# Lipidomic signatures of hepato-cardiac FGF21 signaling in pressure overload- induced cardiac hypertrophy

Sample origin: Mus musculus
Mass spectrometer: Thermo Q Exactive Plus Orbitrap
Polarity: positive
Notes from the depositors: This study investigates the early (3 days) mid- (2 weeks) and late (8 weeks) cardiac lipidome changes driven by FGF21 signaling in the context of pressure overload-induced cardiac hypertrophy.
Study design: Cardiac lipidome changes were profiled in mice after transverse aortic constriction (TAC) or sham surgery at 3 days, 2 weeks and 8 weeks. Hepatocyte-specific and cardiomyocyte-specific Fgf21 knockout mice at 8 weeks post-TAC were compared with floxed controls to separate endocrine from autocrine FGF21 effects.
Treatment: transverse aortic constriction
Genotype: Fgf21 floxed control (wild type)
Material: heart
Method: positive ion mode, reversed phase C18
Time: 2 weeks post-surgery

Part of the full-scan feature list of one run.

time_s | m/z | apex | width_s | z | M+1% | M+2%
932 | 1015.851 | 1.8e6 | 8 | - | - | -
932 | 982.785 | 5.6e5 | 15 | - | - | -
934 | 274.273 | 1.2e6 | 58 | - | - | -
934 | 880.745 | 1.2e6 | 8 | - | - | -
934 | 953.809 | 7.2e5 | 12 | - | - | -
934 | 754.692 | 2.0e5 | 12 | - | - | -
934 | 364.232 | 1.9e5 | 210 | - | - | -
934 | 589.519 | 1.9e5 | 21 | - | - | -
936 | 994.841 | 1.8e6 | 6 | - | - | -
936 | 186.058 | 1.2e6 | 48 | - | - | -
936 | 1486.052 | 3.1e5 | 25 | 1 | 87 | -
936 | 474.305 | 2.6e5 | 16 | - | - | -
936 | 346.222 | 2.3e5 | 208 | - | - | -
936 | 780.707 | 2.2e5 | 8 | - | - | -
936 | 318.315 | 1.9e5 | 33 | - | - | -
936 | 270.315 | 1.7e5 | 21 | - | - | -
938 | 991.824 | 1.9e6 | 20 | - | - | -
938 | 951.739 | 1.8e6 | 8 | 1 | 64 | -
938 | 1056.834 | 1.3e6 | 12 | 1 | 74 | 25
938 | 1030.850 | 1.2e6 | 23 | 1 | 69 | -
938 | 806.723 | 8.6e5 | 8 | 1 | 52 | -
938 | 1228.923 | 7.1e5 | 8 | 1 | 91 | 31
938 | 1044.856 | 6.8e5 | 18 | - | - | -
938 | 354.284 | 2.2e5 | 55 | - | - | -
938 | 452.394 | 1.5e5 | 22 | - | - | -
940 | 1430.008 | 1.9e6 | 10 | 1 | 90 | 40
940 | 832.739 | 1.8e6 | 10 | 1 | 53 | -
940 | 1042.878 | 1.3e6 | 8 | 1 | 87 | -
940 | 1056.894 | 1.1e6 | 8 | 1 | 74 | -
940 | 1403.994 | 8.8e5 | 8 | 1 | 85 | -
940 | 984.800 | 7.9e5 | 6 | - | - | -
940 | 502.315 | 7.2e5 | 35 | 1 | 28 | -
940 | 909.752 | 4.5e5 | 10 | - | - | -
940 | 487.392 | 2.1e5 | 58 | - | - | -
940 | 977.755 | 2.0e5 | 18 | - | - | -
940 | 652.671 | 1.6e5 | 34 | - | - | -
940 | 258.278 | 1.5e5 | 14 | - | - | -
940 | 504.352 | 1.4e5 | 18 | - | - | -
942 | 1482.038 | 1.9e6 | 10 | 1 | 83 | 40
942 | 1457.026 | 1.8e6 | 10 | - | - | -
942 | 1421.020 | 1.3e6 | 8 | 1 | 87 | 42
942 | 1038.848 | 1.0e6 | 6 | - | - | -
942 | 1499.065 | 5.6e5 | 10 | - | - | -
942 | 1459.030 | 3.1e5 | 33 | - | - | -
942 | 515.423 | 2.3e5 | 42 | - | - | -
942 | 1094.907 | 1.6e5 | 14 | - | - | -
944 | 883.759 | 1.9e6 | 10 | - | - | -
944 | 927.741 | 1.8e6 | 16 | 1 | 69 | -
944 | 1018.852 | 1.5e6 | 8 | 1 | 74 | 63
944 | 954.759 | 1.0e6 | 10 | - | - | -
944 | 1032.867 | 9.6e5 | 12 | - | - | -
944 | 998.788 | 8.5e5 | 22 | 1 | 86 | -
944 | 1069.897 | 3.1e5 | 24 | - | - | -
944 | 1082.907 | 3.1e5 | 20 | 1 | 64 | -
944 | 434.275 | 1.9e5 | 208 | - | - | -
944 | 394.352 | 1.1e5 | 22 | - | - | -
946 | 934.761 | 1.4e6 | 6 | 1 | 60 | -
946 | 768.708 | 1.4e6 | 6 | - | - | -
946 | 1048.832 | 5.2e5 | 10 | 1 | 72 | -
946 | 961.774 | 4.3e5 | 20 | - | - | -
946 | 878.816 | 4.1e5 | 10 | - | - | -
946 | 1074.846 | 2.9e5 | 16 | - | - | -
946 | 631.567 | 2.8e5 | 18 | 1 | 53 | -
946 | 464.321 | 1.9e5 | 27 | - | - | -
946 | 404.300 | 1.5e5 | 23 | - | - | -
948 | 904.832 | 1.9e6 | 12 | - | - | -
948 | 932.855 | 1.2e6 | 10 | - | - | -
948 | 573.487 | 6.4e5 | 12 | - | - | -
948 | 861.762 | 5.1e5 | 20 | - | - | -
948 | 546.400 | 1.3e5 | 22 | - | - | -
950 | 939.789 | 1.1e6 | 10 | - | - | -
950 | 847.741 | 8.5e5 | 10 | - | - | -
950 | 195.122 | 2.8e5 | 26 | - | - | -
950 | 228.195 | 1.5e5 | 16 | - | - | -
952 | 651.535 | 1.4e6 | 8 | - | - | -
952 | 954.820 | 1.1e6 | 6 | 1 | 61 | -
952 | 396.332 | 3.0e5 | 223 | - | - | -
952 | 158.154 | 3.0e5 | 240 | - | - | -
952 | 330.336 | 2.9e5 | 82 | - | - | -
952 | 239.148 | 2.8e5 | 109 | - | - | -
952 | 474.284 | 2.7e5 | 60 | - | - | -
952 | 422.274 | 1.6e5 | 33 | - | - | -
952 | 352.305 | 1.5e5 | 14 | - | - | -
954 | 953.756 | 1.6e6 | 10 | 1 | 70 | -
954 | 1423.035 | 8.0e5 | 10 | 1 | 106 | 44
954 | 1406.008 | 5.4e5 | 10 | - | - | -
954 | 1450.053 | 4.6e5 | 10 | - | - | -
954 | 1047.881 | 2.2e5 | 10 | - | - | -
954 | 474.306 | 1.9e5 | 185 | - | - | -
954 | 372.237 | 1.3e5 | 18 | - | - | -
956 | 1058.910 | 2.1e6 | 12 | 1 | 70 | -
956 | 808.739 | 9.2e5 | 8 | 1 | 49 | -
956 | 979.771 | 8.2e5 | 12 | 1 | 84 | -
956 | 782.724 | 6.2e5 | 12 | 1 | 57 | -
956 | 402.248 | 1.8e5 | 205 | - | - | -
956 | 416.264 | 1.6e5 | 209 | - | - | -
956 | 408.295 | 1.6e5 | 49 | - | - | -
958 | 1000.805 | 5.9e5 | 14 | 1 | 52 | -
958 | 1084.866 | 4.1e5 | 12 | 1 | 86 | -
958 | 360.238 | 3.3e5 | 218 | - | - | -
958 | 394.280 | 2.2e5 | 206 | - | - | -
958 | 1471.960 | 1.4e5 | 43 | - | - | -
960 | 929.756 | 1.9e6 | 18 | 1 | 62 | -
960 | 966.822 | 1.8e6 | 12 | 1 | 71 | -
960 | 955.771 | 1.4e6 | 10 | - | - | -
960 | 928.812 | 1.0e6 | 8 | - | - | -
960 | 995.853 | 9.5e5 | 10 | - | - | -
960 | 1008.867 | 8.4e5 | 10 | 1 | 74 | -
960 | 1022.873 | 5.6e5 | 10 | 1 | 63 | -
960 | 929.731 | 4.3e5 | 10 | - | - | -
960 | 444.332 | 1.2e5 | 180 | - | - | -
963 | 450.307 | 2.2e5 | 209 | - | - | -
963 | 464.322 | 1.9e5 | 182 | - | - | -
963 | 492.317 | 1.5e5 | 203 | - | - | -
965 | 988.831 | 8.3e5 | 8 | - | - | -
965 | 1052.861 | 4.4e5 | 12 | 1 | 64 | -
965 | 880.834 | 4.2e5 | 12 | - | - | -
965 | 476.322 | 2.8e5 | 223 | - | - | -
965 | 176.139 | 1.6e5 | 58 | - | - | -
965 | 1473.972 | 1.6e5 | 27 | - | - | -
965 | 458.348 | 1.5e5 | 181 | - | - | -
965 | 452.321 | 1.1e5 | 18 | - | - | -
967 | 551.503 | 1.7e6 | 8 | - | - | -
967 | 890.797 | 1.6e6 | 10 | - | - | -
967 | 960.858 | 6.6e5 | 10 | - | - | -
967 | 229.227 | 4.1e5 | 12 | - | - | -
967 | 302.305 | 3.6e5 | 30 | - | - | -
967 | 366.248 | 3.1e5 | 83 | - | - | -
967 | 318.191 | 2.6e5 | 238 | - | - | -
967 | 332.206 | 2.5e5 | 74 | - | - | -
967 | 358.367 | 2.2e5 | 43 | - | - | -
967 | 565.566 | 1.9e5 | 31 | - | - | -
967 | 432.238 | 1.8e5 | 18 | - | - | -
967 | 810.601 | 1.6e5 | 25 | - | - | -
967 | 272.185 | 1.6e5 | 68 | - | - | -
968 | 968.839 | 2.0e6 | 6 | 1 | 55 | -
968 | 1010.881 | 1.1e6 | 10 | 1 | 55 | -
968 | 884.777 | 8.0e5 | 6 | - | - | -
968 | 938.790 | 4.2e5 | 16 | - | - | -
968 | 392.264 | 2.7e5 | 183 | - | - | -
968 | 362.217 | 2.0e5 | 171 | - | - | -
968 | 183.102 | 1.9e5 | 185 | - | - | -
968 | 546.399 | 1.6e5 | 18 | - | - | -
971 | 1019.881 | 1.8e6 | 10 | - | - | -
971 | 955.772 | 1.6e6 | 6 | - | - | -
971 | 1060.926 | 1.5e6 | 16 | 1 | 75 | -
971 | 981.787 | 7.9e5 | 16 | 1 | 84 | -
971 | 518.332 | 1.5e5 | 181 | - | - | -
971 | 428.300 | 1.3e5 | 10 | - | - | -
971 | 1472.963 | 1.3e5 | 26 | - | - | -
973 | 1008.894 | 2.1e6 | 8 | - | - | -
973 | 810.755 | 1.9e6 | 8 | 1 | 57 | -
973 | 1002.822 | 1.7e6 | 10 | - | - | -
973 | 1045.898 | 8.6e5 | 10 | - | - | -
973 | 462.306 | 3.0e5 | 226 | - | - | -
973 | 422.275 | 1.6e5 | 75 | - | - | -
973 | 386.253 | 1.6e5 | 191 | - | - | -
975 | 1028.863 | 1.9e6 | 8 | 1 | 74 | -
975 | 983.802 | 1.1e6 | 10 | 1 | 82 | -
975 | 933.810 | 9.2e5 | 8 | - | - | -
975 | 930.828 | 7.4e5 | 8 | - | - | -
975 | 406.280 | 3.5e5 | 185 | - | - | -
975 | 432.295 | 3.4e5 | 219 | - | - | -
975 | 404.264 | 3.3e5 | 211 | - | - | -
975 | 460.290 | 2.0e5 | 221 | - | - | -
975 | 430.280 | 1.7e5 | 201 | - | - | -
975 | 239.224 | 1.7e5 | 8 | - | - | -
975 | 458.311 | 1.7e5 | 10 | - | - | -
977 | 884.805 | 1.9e6 | 10 | - | - | -
977 | 1062.941 | 1.8e6 | 8 | 1 | 66 | -
977 | 914.797 | 1.5e6 | 14 | - | - | -
977 | 957.787 | 1.5e6 | 10 | 1 | 58 | 22
977 | 1054.879 | 7.0e5 | 10 | 1 | 64 | -
977 | 1023.885 | 2.6e5 | 8 | - | - | -
977 | 390.285 | 2.6e5 | 209 | - | - | -
977 | 436.291 | 1.2e5 | 71 | - | - | -
979 | 990.847 | 1.7e6 | 8 | 1 | 68 | -
979 | 563.539 | 1.0e6 | 8 | - | - | -
979 | 1075.945 | 4.3e5 | 29 | - | - | -
979 | 960.837 | 4.2e5 | 10 | - | - | -
979 | 965.808 | 3.0e5 | 13 | - | - | -
979 | 444.295 | 2.0e5 | 207 | - | - | -
981 | 866.818 | 1.5e6 | 6 | 1 | 71 | -
981 | 892.812 | 1.4e6 | 10 | - | - | -
981 | 908.862 | 8.4e5 | 10 | - | - | -
981 | 418.280 | 3.7e5 | 188 | - | - | -
981 | 390.248 | 2.5e5 | 206 | - | - | -
981 | 394.352 | 1.1e5 | 21 | - | - | -
983 | 970.854 | 2.1e6 | 10 | 1 | 69 | -
983 | 881.756 | 1.9e6 | 8 | - | - | -
983 | 986.883 | 1.6e6 | 8 | 1 | 67 | -
983 | 960.867 | 1.2e6 | 10 | - | - | -
983 | 1012.898 | 1.2e6 | 10 | 1 | 74 | -
983 | 1026.905 | 8.8e5 | 6 | - | - | -
983 | 911.808 | 7.9e5 | 10 | - | - | -
983 | 631.566 | 6.3e5 | 10 | - | - | -
983 | 313.273 | 3.0e5 | 27 | - | - | -
983 | 300.144 | 2.8e5 | 59 | - | - | -
983 | 376.233 | 2.5e5 | 200 | - | - | -
983 | 420.258 | 2.4e5 | 57 | - | - | -
983 | 887.801 | 2.4e5 | 17 | - | - | -
983 | 478.337 | 1.5e5 | 82 | - | - | -
985 | 959.803 | 1.2e6 | 6 | 1 | 69 | -
985 | 575.503 | 7.8e5 | 8 | 1 | 36 | -
985 | 966.821 | 2.2e5 | 13 | - | - | -
985 | 341.304 | 1.8e5 | 187 | - | - | -
985 | 195.138 | 1.5e5 | 170 | - | - | -
985 | 432.259 | 1.5e5 | 211 | - | - | -
985 | 452.394 | 1.4e5 | 21 | - | - | -
985 | 342.227 | 1.4e5 | 169 | - | - | -
985 | 337.273 | 1.2e5 | 17 | - | - | -
985 | 508.348 | 1.0e5 | 157 | - | - | -
987 | 1030.878 | 2.1e6 | 6 | 1 | 78 | -
987 | 1062.941 | 1.4e6 | 10 | - | - | -
987 | 1004.838 | 1.3e6 | 8 | 1 | 60 | -
987 | 1049.929 | 1.2e6 | 13 | - | - | -
987 | 1074.942 | 6.9e5 | 19 | - | - | -
987 | 1088.957 | 6.8e5 | 14 | 1 | 78 | -
987 | 1009.818 | 3.9e5 | 19 | 1 | 66 | -
989 | 838.786 | 1.7e6 | 8 | 1 | 53 | -
989 | 994.878 | 1.5e6 | 8 | 1 | 75 | -
989 | 1064.956 | 1.0e6 | 15 | 1 | 75 | -
989 | 916.813 | 9.5e5 | 13 | - | - | -
989 | 1056.893 | 4.1e5 | 17 | 1 | 70 | -
989 | 556.442 | 1.0e5 | 11 | - | - | -
991 | 563.540 | 1.1e6 | 6 | 1 | 39 | -
991 | 537.524 | 8.1e5 | 16 | - | - | -
991 | 1012.838 | 2.1e5 | 15 | - | - | -
991 | 330.264 | 9.7e4 | 157 | - | - | -
993 | 992.863 | 1.5e6 | 9 | - | - | -
993 | 1050.941 | 1.4e6 | 15 | 1 | 71 | -
993 | 589.555 | 5.4e5 | 6 | - | - | -
993 | 985.818 | 5.3e5 | 9 | - | - | -
993 | 786.601 | 9.2e4 | 19 | - | - | -
993 | 441.362 | 8.1e4 | 150 | - | - | -
995 | 1018.878 | 7.4e5 | 11 | - | - | -
998 | 935.803 | 1.9e6 | 11 | 1 | 88 | -
998 | 962.823 | 1.6e6 | 6 | - | - | -
998 | 961.818 | 1.5e6 | 8 | - | - | -
998 | 603.534 | 1.3e6 | 8 | 1 | 44 | -
998 | 577.519 | 1.1e6 | 8 | 1 | 43 | -
998 | 894.848 | 1.1e6 | 6 | - | - | -
998 | 910.793 | 8.4e5 | 8 | - | - | -
998 | 1014.914 | 8.2e5 | 8 | - | - | -
998 | 490.337 | 3.0e5 | 203 | - | - | -
998 | 496.421 | 1.5e5 | 156 | - | - | -
998 | 486.343 | 1.4e5 | 152 | - | - | -
998 | 330.228 | 1.3e5 | 158 | - | - | -
998 | 490.301 | 1.2e5 | 156 | - | - | -
998 | 432.238 | 1.2e5 | 159 | - | - | -
998 | 275.277 | 1.2e5 | 146 | - | - | -
998 | 388.232 | 1.1e5 | 21 | - | - | -
1000 | 1052.956 | 1.3e6 | 11 | 1 | 70 | -
1000 | 1066.971 | 9.1e5 | 15 | 1 | 75 | -
1000 | 987.833 | 4.6e5 | 15 | 1 | 74 | -
1000 | 446.311 | 3.5e5 | 187 | - | - | -
1000 | 416.300 | 2.4e5 | 210 | - | - | -
1000 | 778.590 | 2.2e5 | 82 | - | - | -
1000 | 460.327 | 2.1e5 | 168 | - | - | -
1000 | 424.363 | 1.5e5 | 166 | - | - | -
1000 | 420.259 | 1.3e5 | 145 | - | - | -
1000 | 492.353 | 1.0e5 | 152 | - | - | -
1000 | 458.420 | 1.0e5 | 144 | - | - | -
1002 | 912.836 | 1.6e6 | 13 | 1 | 58 | -
1002 | 1049.928 | 7.9e5 | 8 | - | - | -
1002 | 1076.957 | 7.3e5 | 21 | 1 | 77 | -
1002 | 1090.973 | 6.4e5 | 11 | 1 | 75 | -
1002 | 1006.852 | 6.3e5 | 19 | - | - | -
1002 | 1011.834 | 3.2e5 | 8 | - | - | -
1002 | 1058.908 | 2.4e5 | 23 | 1 | 86 | -
1002 | 1103.976 | 2.4e5 | 13 | 1 | 84 | -
1004 | 1050.941 | 1.3e6 | 9 | 1 | 74 | -
1004 | 1022.910 | 1.2e6 | 9 | - | - | -
1004 | 1065.960 | 5.3e5 | 9 | - | - | -
1004 | 666.687 | 9.1e4 | 135 | - | - | -
1006 | 866.817 | 9.7e5 | 6 | - | - | -
1006 | 624.641 | 1.7e5 | 185 | - | - | -
1008 | 990.884 | 1.6e6 | 11 | 1 | 71 | -
1008 | 914.854 | 1.2e6 | 9 | 1 | 62 | -
1008 | 940.867 | 9.1e5 | 22 | 1 | 65 | -
1008 | 1008.869 | 1.9e5 | 16 | - | - | -
1010 | 1020.893 | 6.4e5 | 17 | - | - | -
1010 | 1034.946 | 3.6e5 | 13 | - | - | -
1010 | 909.846 | 2.9e5 | 10 | - | - | -
1012 | 1068.988 | 2.1e6 | 10 | 1 | 74 | 30
1012 | 990.941 | 1.4e6 | 9 | 1 | 74 | -
1012 | 964.840 | 1.1e6 | 9 | - | - | -
1012 | 989.850 | 8.1e5 | 8 | 1 | 70 | -
1012 | 909.860 | 7.2e5 | 15 | - | - | -
1012 | 388.269 | 3.5e5 | 187 | - | - | -
1012 | 374.253 | 3.2e5 | 219 | - | - | -
1012 | 448.290 | 2.2e5 | 219 | - | - | -
1012 | 565.567 | 9.0e4 | 30 | - | - | -
1012 | 184.170 | 9.0e4 | 145 | - | - | -
1012 | 195.123 | 8.5e4 | 105 | - | - | -
1015 | 1010.910 | 2.0e6 | 10 | 1 | 72 | -
1015 | 922.880 | 5.7e5 | 6 | - | - | -
1015 | 1060.926 | 5.4e5 | 8 | 1 | 70 | -
1015 | 344.243 | 2.2e5 | 226 | - | - | -
1015 | 1095.002 | 2.2e5 | 23 | 1 | 81 | -
1015 | 758.569 | 8.2e4 | 101 | - | - | -
1017 | 1105.992 | 1.7e5 | 16 | - | - | -
1018 | 1036.925 | 7.2e5 | 13 | 1 | 71 | -
1018 | 1051.945 | 4.1e5 | 5 | - | - | -
1018 | 1079.977 | 3.4e5 | 7 | 1 | 82 | -
1020 | 920.864 | 1.7e6 | 7 | 1 | 59 | -
1020 | 942.885 | 1.4e6 | 7 | 1 | 66 | -
1020 | 998.911 | 9.7e5 | 9 | - | - | -
1020 | 894.849 | 3.8e5 | 7 | - | - | -
1022 | 1018.916 | 5.1e5 | 9 | - | - | -
1022 | 619.603 | 4.4e5 | 16 | - | - | -
1022 | 1108.008 | 1.0e5 | 7 | - | - | -
1022 | 1052.993 | 8.5e4 | 10 | - | - | -
1024 | 992.900 | 1.0e6 | 5 | 1 | 74 | -
1024 | 1048.926 | 1.4e5 | 13 | - | - | -
1025 | 1056.989 | 1.9e6 | 10 | 1 | 69 | -
1025 | 1071.005 | 1.5e6 | 9 | 1 | 80 | 32
1025 | 1054.974 | 1.0e6 | 7 | 1 | 75 | -
1025 | 966.885 | 9.4e5 | 5 | 1 | 66 | -
1025 | 1083.005 | 7.0e5 | 7 | 1 | 82 | -
1025 | 961.878 | 6.5e5 | 6 | - | - | -
1025 | 1097.020 | 6.0e5 | 5 | 1 | 80 | 28
1025 | 1036.962 | 1.7e5 | 6 | - | - | -
1027 | 1044.988 | 2.0e6 | 9 | 1 | 73 | 23
1027 | 908.864 | 1.7e6 | 4 | 1 | 59 | -
1027 | 976.927 | 1.5e6 | 6 | 1 | 74 | -
1027 | 1018.973 | 1.0e6 | 6 | 1 | 73 | -
1027 | 965.851 | 6.2e5 | 6 | 1 | 74 | -
1027 | 991.866 | 5.1e5 | 7 | - | - | -
1027 | 987.892 | 4.9e5 | 6 | 1 | 43 | -
1027 | 950.912 | 4.7e5 | 5 | - | - | -
1027 | 935.862 | 2.6e5 | 10 | - | - | -
1027 | 1039.944 | 2.3e5 | 11 | - | - | -
1027 | 1020.929 | 1.8e5 | 7 | - | - | -
1027 | 1084.984 | 9.0e4 | 6 | - | - | -
1027 | 1109.020 | 7.2e4 | 7 | - | - | -
1028 | 994.914 | 4.6e5 | 9 | 1 | 71 | -
1028 | 992.958 | 2.6e5 | 5 | - | - | -
1030 | 860.843 | 3.4e5 | 6 | 1 | 63 | -
1030 | 969.904 | 2.5e5 | 4 | - | - | -
1030 | 1010.946 | 1.4e5 | 25 | - | - | -
1030 | 902.890 | 1.1e5 | 4 | - | - | -
1030 | 1065.961 | 1.0e5 | 11 | - | - | -
1031 | 834.827 | 3.5e5 | 7 | 1 | 59 | -
1031 | 886.859 | 1.8e5 | 4 | 1 | 65 | -
1033 | 974.911 | 1.6e6 | 6 | 1 | 69 | -
1033 | 948.896 | 8.1e5 | 6 | 1 | 70 | -
1033 | 970.916 | 5.0e5 | 5 | 1 | 79 | 29
1033 | 960.932 | 5.0e5 | 6 | 1 | 70 | -
1033 | 645.618 | 2.6e5 | 4 | - | - | -
1033 | 979.867 | 1.1e5 | 5 | - | - | -
1034 | 918.885 | 1.4e6 | 6 | 1 | 64 | 18
1034 | 944.901 | 1.2e6 | 5 | 1 | 65 | 21
1034 | 1000.927 | 1.2e6 | 8 | 1 | 72 | -
1034 | 619.603 | 7.1e5 | 4 | 1 | 42 | -
1034 | 986.948 | 4.4e5 | 5 | 1 | 69 | -
1034 | 988.962 | 3.1e5 | 6 | 1 | 78 | -
1034 | 1014.978 | 2.7e5 | 5 | 1 | 75 | -
1034 | 1002.979 | 2.7e5 | 6 | 1 | 82 | -
1034 | 922.880 | 2.7e5 | 6 | 1 | 71 | -
1034 | 1028.994 | 2.4e5 | 5 | 1 | 73 | -
1034 | 923.841 | 1.5e5 | 5 | 1 | 61 | -
1034 | 591.571 | 1.4e5 | 4 | - | - | -
1034 | 964.905 | 7.4e4 | 5 | - | - | -
1035 | 892.870 | 1.4e6 | 5 | 1 | 61 | -
1035 | 593.587 | 6.3e5 | 4 | - | - | -
1035 | 934.917 | 6.1e5 | 5 | 1 | 67 | -
1035 | 962.947 | 4.4e5 | 5 | - | - | -
1035 | 976.963 | 3.6e5 | 4 | - | - | -
1035 | 848.843 | 1.4e5 | 4 | - | - | -
1036 | 874.859 | 1.3e5 | 4 | - | - | -
1036 | 255.159 | 7.4e4 | 125 | - | - | -
1037 | 1056.990 | 8.6e5 | 7 | 1 | 76 | -
1037 | 1085.021 | 5.6e5 | 10 | 1 | 74 | -
1037 | 1099.037 | 5.1e5 | 8 | 1 | 78 | -
1037 | 1019.898 | 1.6e5 | 6 | 1 | 86 | -
1038 | 1040.958 | 5.4e5 | 4 | 1 | 78 | -
1038 | 994.916 | 2.5e5 | 5 | - | - | -
1038 | 1084.009 | 1.8e5 | 3 | - | - | -
1038 | 1111.036 | 1.2e5 | 5 | 1 | 91 | -
1038 | 1125.053 | 1.2e5 | 5 | - | - | -
1038 | 253.143 | 7.8e4 | 114 | - | - | -
1039 | 1030.975 | 1.4e6 | 6 | 1 | 71 | -
1039 | 1059.004 | 8.8e5 | 6 | 1 | 69 | 25
1039 | 1073.021 | 8.5e5 | 6 | 1 | 72 | 25
1039 | 993.883 | 2.7e5 | 5 | 1 | 74 | -
1040 | 1004.959 | 8.2e5 | 5 | 1 | 70 | 27
1040 | 936.896 | 5.1e5 | 4 | 1 | 66 | -
1040 | 1047.005 | 5.0e5 | 5 | 1 | 72 | -
1040 | 978.943 | 2.0e5 | 7 | - | - | -
1040 | 1014.919 | 1.6e5 | 5 | - | - | -
1040 | 1101.044 | 1.5e5 | 6 | - | - | -
1040 | 1066.974 | 1.1e5 | 7 | 1 | 87 | -
1040 | 1055.972 | 9.5e4 | 9 | - | - | -
1041 | 862.859 | 3.4e5 | 6 | 1 | 81 | -
1041 | 1022.946 | 1.2e5 | 6 | - | - | -
1043 | 888.875 | 1.7e5 | 6 | 1 | 54 | -
1043 | 996.931 | 1.3e5 | 7 | - | - | -
1045 | 1002.943 | 6.6e5 | 6 | 1 | 71 | -
1046 | 946.917 | 7.0e5 | 4 | 1 | 70 | 22
